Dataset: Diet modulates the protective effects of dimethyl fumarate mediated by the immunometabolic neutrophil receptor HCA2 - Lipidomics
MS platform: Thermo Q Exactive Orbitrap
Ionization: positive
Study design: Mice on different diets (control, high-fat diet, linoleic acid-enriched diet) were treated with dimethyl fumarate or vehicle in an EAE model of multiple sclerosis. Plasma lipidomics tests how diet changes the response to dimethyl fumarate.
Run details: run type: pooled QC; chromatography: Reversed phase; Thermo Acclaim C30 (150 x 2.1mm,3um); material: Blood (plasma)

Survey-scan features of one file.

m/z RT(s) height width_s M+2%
551.503 1267 4.9e7 11 8
829.725 1267 9.8e6 11 -
629.550 1267 8.0e6 11 -
1787.597 1267 6.9e6 11 -
954.846 1270 2.9e7 16 -
933.786 1270 2.2e7 14 -
664.602 1270 2.1e7 11 -
1554.338 1270 9.5e6 11 58
669.558 1270 9.3e6 8 -
1311.171 1270 8.9e6 14 -
1528.324 1270 7.5e6 8 63
980.860 1272 5.5e6 22 -
690.618 1275 1.2e9 11 14
369.351 1275 9.2e8 11 5
1363.204 1275 8.7e8 11 55
695.572 1275 3.5e8 14 13
1368.156 1275 1.0e8 14 52
673.591 1275 4.1e7 11 13
890.816 1275 3.5e7 11 20
1041.935 1275 2.0e7 11 -
864.800 1275 1.7e7 11 17
2040.737 1275 1.6e7 14 -
916.831 1275 1.5e7 14 -
838.786 1275 8.0e6 14 16
716.633 1280 8.3e7 14 -
1389.217 1280 3.9e7 11 54
721.588 1280 3.8e7 14 14
631.565 1280 1.3e7 11 10
1394.173 1280 9.4e6 17 -
1583.376 1280 6.3e6 8 -
942.848 1280 5.3e6 14 -
904.832 1283 3.1e8 11 21
878.817 1283 2.2e8 8 20
930.847 1283 1.2e8 14 23
909.787 1283 4.9e7 11 21
883.772 1283 3.4e7 8 21
605.550 1283 2.8e7 11 8
704.633 1283 2.0e7 11 -
935.802 1283 1.9e7 14 21
383.366 1283 1.5e7 11 -
709.589 1283 9.9e6 11 -
640.602 1286 4.6e7 11 -
852.801 1286 3.7e7 11 18
1313.187 1286 1.8e7 8 -
1339.201 1286 1.8e7 8 -
956.863 1286 1.8e7 19 -
579.534 1286 1.2e7 11 -
1327.201 1286 6.4e6 14 -
857.757 1286 5.9e6 11 -
1344.156 1286 5.7e6 11 -
675.607 1286 5.6e6 16 -
1289.188 1289 2.1e8 8 48
1263.172 1289 1.4e8 14 -
1937.769 1289 2.9e7 11 -
1911.754 1289 2.1e7 11 -
1943.726 1289 1.7e7 11 40
397.382 1289 7.6e6 14 -
1273.166 1289 7.3e6 8 -
369.375 1289 6.9e6 14 -
1272.160 1289 5.5e6 8 -
369.351 1292 9.2e8 14 4
666.618 1292 8.8e8 11 12
1315.204 1292 7.6e8 11 49
671.572 1292 2.0e8 14 13
1320.156 1292 8.4e7 14 50
1017.935 1292 5.9e7 11 31
1963.785 1292 5.1e7 11 107
1968.737 1292 2.2e7 14 -
1298.177 1292 1.4e7 11 50
718.645 1292 1.2e7 25 10
1237.155 1292 1.1e7 11 54
649.591 1292 1.1e7 11 -
287.273 1292 5.4e6 11 -
1341.217 1294 1.3e8 11 51
692.633 1294 1.1e8 11 14
1368.236 1294 1.7e7 14 19
1989.799 1294 7.3e6 11 -
918.847 1294 7.0e6 17 -
892.831 1294 5.7e6 14 -
697.588 1297 4.9e7 14 13
1346.171 1297 2.6e7 14 54
1329.218 1297 2.2e7 14 -
383.366 1297 1.2e7 11 -
862.822 1297 7.3e6 14 -
565.555 1297 6.5e6 11 -
1994.754 1297 6.0e6 14 -
1355.233 1297 5.8e6 14 54
932.864 1300 2.6e7 14 23
1303.205 1300 1.2e7 11 55
685.589 1300 6.0e6 11 -
1334.174 1300 6.0e6 11 60
906.849 1303 3.0e7 11 23
958.880 1303 2.3e7 14 -
880.833 1303 1.3e7 11 21
911.804 1303 5.4e6 11 -
937.819 1303 5.1e6 14 -
984.896 1305 6.2e6 16 -
1338.273 1308 7.2e7 11 48
369.351 1311 6.2e8 13 4
1326.279 1311 6.0e8 11 47
1333.321 1311 5.5e8 11 47
1319.236 1311 2.2e8 10 50
675.677 1311 1.9e8 11 13
668.634 1311 1.5e8 13 12
1985.928 1311 1.1e8 8 18
1976.881 1311 7.6e7 8 -
1331.232 1311 6.0e7 13 40
1026.995 1311 5.6e7 11 -
680.632 1311 4.6e7 13 14
1019.951 1311 4.1e7 13 27
1325.273 1311 4.1e7 11 -
1988.869 1311 3.3e7 11 -
1309.254 1311 2.7e7 8 44
1981.824 1311 2.0e7 13 -
1969.830 1311 2.0e7 8 103
1302.208 1311 9.2e6 13 -
1337.266 1311 5.4e6 11 -
1950.870 1313 3.8e7 8 -
673.589 1313 3.1e7 16 13
1958.922 1313 2.7e7 8 36
1324.190 1313 2.3e7 10 54
565.555 1313 5.7e6 13 -
916.868 1313 5.5e6 13 -
1300.263 1316 1.3e8 11 43
1293.221 1316 1.2e8 11 48
1305.218 1316 2.2e7 14 61
1298.176 1316 2.2e7 14 52
1925.858 1316 2.0e7 8 36
1955.811 1316 1.7e7 13 74
1943.817 1316 1.7e7 11 103
642.618 1316 1.5e7 11 -
1917.802 1316 1.5e7 8 104
1962.861 1316 1.0e7 11 92
1283.237 1316 9.4e6 13 47
1277.196 1316 9.3e6 11 -
1948.767 1316 8.7e6 8 -
1299.257 1316 8.5e6 11 -
890.853 1316 5.8e6 13 -
1267.205 1319 3.9e7 19 45
1272.160 1319 1.3e7 11 44
960.896 1319 1.1e7 14 -
934.880 1319 1.0e7 11 -
1922.753 1319 1.0e7 11 65
1929.798 1319 9.6e6 11 -
986.911 1319 9.5e6 14 -
1891.786 1319 9.5e6 11 90
908.864 1319 8.1e6 14 22
1250.177 1319 6.7e6 11 47
1896.742 1319 5.9e6 11 102
1328.229 1337 7.6e6 8 47
